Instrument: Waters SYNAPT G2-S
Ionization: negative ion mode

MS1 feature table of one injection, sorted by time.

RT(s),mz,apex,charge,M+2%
733,411.345,3.1e2,-,-
734,440.947,3.7e2,-,-
734,770.509,3.5e2,-,-
735,340.202,7.6e2,1,-
735,770.500,5.5e2,1,-
736,187.097,4.0e2,-,-
736,367.156,3.3e2,-,-
737,208.495,3.2e2,-,-
737,425.361,2.6e2,-,-
739,340.201,1.0e3,1,-
739,470.939,2.7e2,-,-
740,215.990,6.2e2,-,-
740,323.040,2.9e2,-,-
741,407.184,4.0e2,-,-
742,253.049,2.6e2,-,-
743,341.141,7.0e2,-,-
744,341.194,3.4e2,-,-
747,339.198,4.4e3,-,-
749,425.360,1.1e3,-,-
749,525.283,4.0e2,-,-
749,349.001,3.6e2,-,-
749,407.185,3.6e2,-,-
751,365.233,5.1e2,1,-
751,326.187,2.8e2,-,-
752,244.975,3.1e2,-,-
753,439.960,2.8e2,-,-
755,208.994,3.0e2,-,-
755,118.924,2.9e2,-,-
755,367.154,2.8e2,-,-
755,282.992,2.8e2,-,-
755,176.012,2.7e2,-,-
755,228.008,2.5e2,-,-
756,233.972,2.6e2,-,-
757,283.987,2.5e2,-,-
759,423.986,3.4e2,-,-
759,834.514,2.7e2,-,-
760,209.079,2.9e2,-,-
760,339.125,2.7e2,-,-
763,439.248,8.7e2,1,-
763,271.063,4.0e2,-,-
763,336.028,3.3e2,-,-
764,157.012,3.7e2,-,-
765,470.942,5.6e2,1,-
765,257.047,3.5e2,-,-
766,491.354,2.8e2,-,-
766,681.526,2.7e2,-,-
767,209.080,2.8e2,-,-
767,1016.709,2.7e2,-,-
768,440.953,5.9e2,-,-
768,269.043,2.6e2,-,-
770,808.544,3.9e2,-,-
771,322.892,3.5e2,-,-
771,424.975,3.1e2,-,-
771,476.277,3.0e2,-,-
772,385.189,3.1e2,-,-
773,833.507,5.2e2,-,-
773,369.170,3.8e2,-,-
773,264.934,3.3e2,-,-
773,353.161,2.9e2,-,-
773,409.257,2.6e2,-,-
773,776.491,2.6e2,-,-
776,327.126,6.3e2,-,-
776,332.921,3.3e2,-,-
777,581.346,2.7e2,-,-
778,397.226,3.2e2,-,-
778,326.186,2.8e2,-,-
779,439.376,4.8e2,-,-
780,333.006,4.1e2,-,-
780,481.420,4.0e2,-,-
781,323.044,2.6e2,-,-
787,866.498,4.2e2,-,-
788,860.570,2.5e2,-,-
789,327.125,7.8e2,1,-
790,354.142,4.3e2,-,-
790,367.157,2.9e2,-,-
791,865.488,5.2e2,-,-
792,218.998,4.8e2,-,-
792,266.151,3.2e2,-,-
793,865.496,5.3e2,-,-
794,349.240,2.7e2,-,-
795,200.986,8.6e2,-,-
795,135.971,7.2e2,-,-
795,382.175,2.7e2,-,-
796,144.923,5.4e2,-,-
796,282.991,4.4e2,-,-
796,194.905,4.3e2,-,-
796,146.966,4.0e2,-,-
796,500.986,3.7e2,-,-
796,179.035,2.6e2,-,-
796,507.268,2.6e2,-,-
797,354.035,4.2e3,-,-
797,269.044,4.0e3,-,-
797,268.036,3.8e3,-,-
797,258.991,3.7e3,1,-
797,166.000,3.6e3,-,-
797,121.029,3.0e3,1,-
797,351.052,2.9e3,-,-
797,228.009,2.7e3,-,-
797,306.918,2.7e3,-,-
797,333.006,2.7e3,-,-
797,206.985,2.5e3,-,-
797,351.016,2.2e3,-,-
797,367.011,2.2e3,-,-
797,176.013,2.1e3,-,-
797,168.015,2.1e3,-,-
797,167.007,2.0e3,-,-
797,175.004,2.0e3,-,-
797,402.996,2.0e3,-,-
797,116.928,1.9e3,-,-
797,222.981,1.8e3,-,-
797,252.042,1.8e3,-,-
797,214.983,1.6e3,-,-
797,322.892,1.6e3,-,-
797,485.017,1.6e3,-,-
797,230.996,1.5e3,-,-
797,214.973,1.4e3,-,-
797,450.938,1.4e3,-,-
797,222.999,1.4e3,-,-
797,183.003,1.3e3,-,-
797,393.063,1.1e3,-,-
797,253.049,1.1e3,-,-
797,468.949,1.0e3,-,-
797,119.050,1.0e3,-,-
797,125.024,1.0e3,-,-
797,436.960,1.0e3,-,-
797,137.024,9.9e2,-,-
797,343.024,9.1e2,-,-
797,442.950,8.7e2,-,-
797,228.980,8.6e2,-,-
797,529.061,8.2e2,-,-
797,217.989,8.1e2,-,-
797,181.995,8.0e2,-,-
797,206.976,7.7e2,-,-
797,395.005,7.5e2,-,-
797,450.917,7.5e2,-,-
797,358.999,7.5e2,-,-
797,224.001,6.0e2,-,-
797,189.003,5.8e2,-,-
797,541.026,5.2e2,-,-
797,452.932,5.1e2,-,-
797,555.039,5.0e2,-,-
797,390.987,4.9e2,-,-
797,525.030,4.7e2,-,-
797,232.975,4.7e2,-,-
797,833.510,3.4e2,-,-
799,280.973,1.1e3,-,-
799,599.314,4.8e2,-,-
799,238.931,4.1e2,-,-
799,102.956,3.9e2,-,-
799,289.973,3.9e2,-,-
800,180.973,2.3e3,-,-
800,186.929,1.1e3,-,-
800,571.283,7.0e2,-,-
802,130.966,4.7e3,-,-
802,146.961,1.9e3,-,-
802,190.929,1.2e3,-,-
802,319.887,7.6e2,-,-
803,500.222,1.1e3,1,-
805,955.443,1.1e3,1,-
805,164.927,5.4e2,-,-
806,248.899,3.6e2,-,-
807,116.928,9.6e2,-,-
807,956.461,4.2e2,-,-
807,500.723,4.0e2,-,-
807,555.038,3.6e2,-,-
807,166.924,3.2e2,-,-
808,258.990,6.4e2,-,-
808,529.060,4.9e2,-,-
808,200.880,2.6e2,-,-
809,200.994,1.2e3,-,-
809,160.018,4.5e2,-,-
809,199.006,4.0e2,-,-
809,173.997,3.8e2,-,-
809,121.030,3.7e2,-,-
809,200.986,3.5e2,-,-
809,184.877,3.5e2,-,-
811,207.993,1.4e3,2,-
811,321.042,1.1e3,-,-
811,422.979,9.2e2,1,-
811,162.839,8.2e2,-,-
811,320.034,6.9e2,-,-
811,336.029,4.6e2,-,-
811,231.014,4.3e2,-,-
811,337.036,4.1e2,-,-
811,438.953,3.6e2,-,-
811,164.836,3.3e2,-,-
811,178.050,3.2e2,-,-
811,541.027,2.6e2,-,-
812,160.842,9.9e2,-,-
812,310.857,7.5e2,-,-
812,186.856,7.0e2,-,-
812,170.871,3.7e2,-,-
812,182.897,3.5e2,-,-
812,126.881,3.4e2,-,-
812,134.865,3.2e2,-,-
812,330.804,2.9e2,-,-
812,172.867,2.7e2,-,-
812,500.922,2.7e2,-,-
813,180.899,1.2e3,-,-
813,213.976,5.2e2,-,-
813,326.830,4.8e2,-,-
813,136.910,4.2e2,-,-
813,188.854,3.9e2,-,-
813,144.943,3.4e2,-,-
813,557.902,3.4e2,-,-
813,205.978,2.8e2,-,-
814,320.884,2.6e3,-,-
814,102.949,1.8e3,-,-
814,335.861,5.5e2,-,-
814,215.991,5.2e2,-,-
814,180.973,3.5e2,-,-
814,332.787,3.3e2,-,-
814,328.828,3.3e2,-,-
814,294.868,3.0e2,-,-
814,192.929,2.9e2,-,-
814,218.867,2.6e2,-,-
815,336.857,3.0e3,1,20
815,342.813,2.0e3,1,-
815,340.834,1.5e3,1,17
815,194.905,1.4e3,-,-
815,554.713,5.5e2,-,-
815,482.784,5.0e2,-,-
815,476.772,4.9e2,-,-
815,303.861,4.2e2,-,-
815,166.910,4.1e2,-,-
815,154.893,3.8e2,-,-
815,556.712,3.0e2,-,-
815,484.783,3.0e2,-,-
815,296.829,2.8e2,-,-
815,196.920,2.7e2,-,-
815,472.769,2.7e2,-,-
815,408.818,2.5e2,-,-
815,612.742,2.5e2,-,-
816,146.938,2.7e3,1,-
816,411.975,1.8e3,1,-
816,326.840,9.5e2,-,-
816,262.857,8.6e2,-,-
816,240.910,7.1e2,-,-
816,466.813,7.0e2,-,-
816,276.895,5.8e2,-,-
816,334.862,5.4e2,-,-
816,188.932,4.6e2,-,-
816,294.827,4.5e2,-,-
816,408.784,4.4e2,-,-
816,562.682,4.0e2,-,-
816,414.741,3.8e2,-,-
816,453.783,3.2e2,-,-
816,540.753,3.1e2,-,-
816,560.670,2.5e2,-,-
817,298.824,8.5e2,-,-
817,150.915,7.5e2,1,-
817,308.860,4.8e2,-,-
817,321.888,3.3e2,-,-
817,193.898,2.8e2,-,-
817,486.762,2.5e2,-,-
818,282.852,3.7e2,-,-
818,346.789,3.6e2,-,-
818,556.725,3.3e2,-,-
818,338.839,3.3e2,-,-
818,340.853,3.0e2,-,-
818,187.942,2.7e2,-,-
818,332.857,2.6e2,-,-
818,341.815,2.5e2,-,-
818,437.813,2.5e2,-,-
819,307.855,8.2e2,-,-
819,348.770,3.7e2,-,-
819,340.819,3.2e2,-,-
819,250.840,2.5e2,-,-
820,152.895,3.9e3,-,-
820,196.885,2.4e3,-,-
820,344.813,4.7e2,-,-
820,146.962,4.1e2,-,-
820,101.941,3.5e2,-,-
820,352.854,2.7e2,-,-
821,168.890,1.7e3,-,-
821,145.931,1.2e3,-,-
821,264.871,7.4e2,-,-
821,263.865,4.0e2,-,-
821,195.912,2.5e2,-,-
823,343.914,4.1e2,-,-
823,150.899,3.3e2,-,-
823,170.886,3.1e2,-,-
824,154.895,4.5e2,-,-
824,416.757,3.8e2,-,-
824,338.815,3.2e2,-,-
824,151.923,2.6e2,-,-
825,631.177,2.9e2,-,-
826,235.925,5.3e2,-,-
827,248.846,1.3e3,-,-
828,239.902,4.7e2,-,-
828,332.797,4.7e2,-,-
828,463.936,2.6e2,-,-
829,371.838,2.6e2,-,-
830,393.765,3.2e2,-,-
831,245.857,9.7e2,-,-
831,207.932,3.4e2,-,-
832,377.794,3.9e2,-,-
832,309.868,3.0e2,-,-
834,136.922,3.8e2,-,-
834,153.903,3.5e2,-,-
835,170.889,3.6e2,-,-
836,346.813,5.7e2,-,-
836,368.794,5.6e2,-,-
837,197.892,9.2e2,-,-
837,384.758,3.3e2,-,-
838,241.882,1.4e3,-,-
838,272.827,4.4e2,-,-
839,247.838,3.5e3,-,-
840,221.841,2.8e2,-,-
840,271.835,2.7e2,-,-
841,291.864,4.9e2,-,-
841,390.777,3.1e2,-,-
842,154.896,2.5e2,-,-
843,488.738,3.8e2,-,-
843,136.923,3.4e2,-,-
846,249.835,4.1e2,-,-
846,247.853,3.0e2,-,-
847,133.931,3.6e2,-,-
847,250.845,3.3e2,-,-
849,167.882,3.1e2,-,-
858,151.887,3.5e2,-,-
858,271.833,2.9e2,-,-
859,287.830,4.1e2,-,-
860,245.842,3.1e2,-,-
862,248.844,7.2e2,-,-
862,345.804,3.5e2,-,-
863,374.799,2.8e2,-,-
864,367.786,7.7e2,-,-
864,194.927,7.2e2,-,-
864,389.768,6.4e2,-,-
864,411.975,2.9e2,-,-
865,167.881,2.6e2,-,-
866,456.805,3.8e2,-,-
866,472.770,2.7e2,-,-
887,368.788,3.1e2,-,-
888,239.904,3.1e2,-,-
892,332.838,2.7e2,-,-
892,346.812,2.6e2,-,-
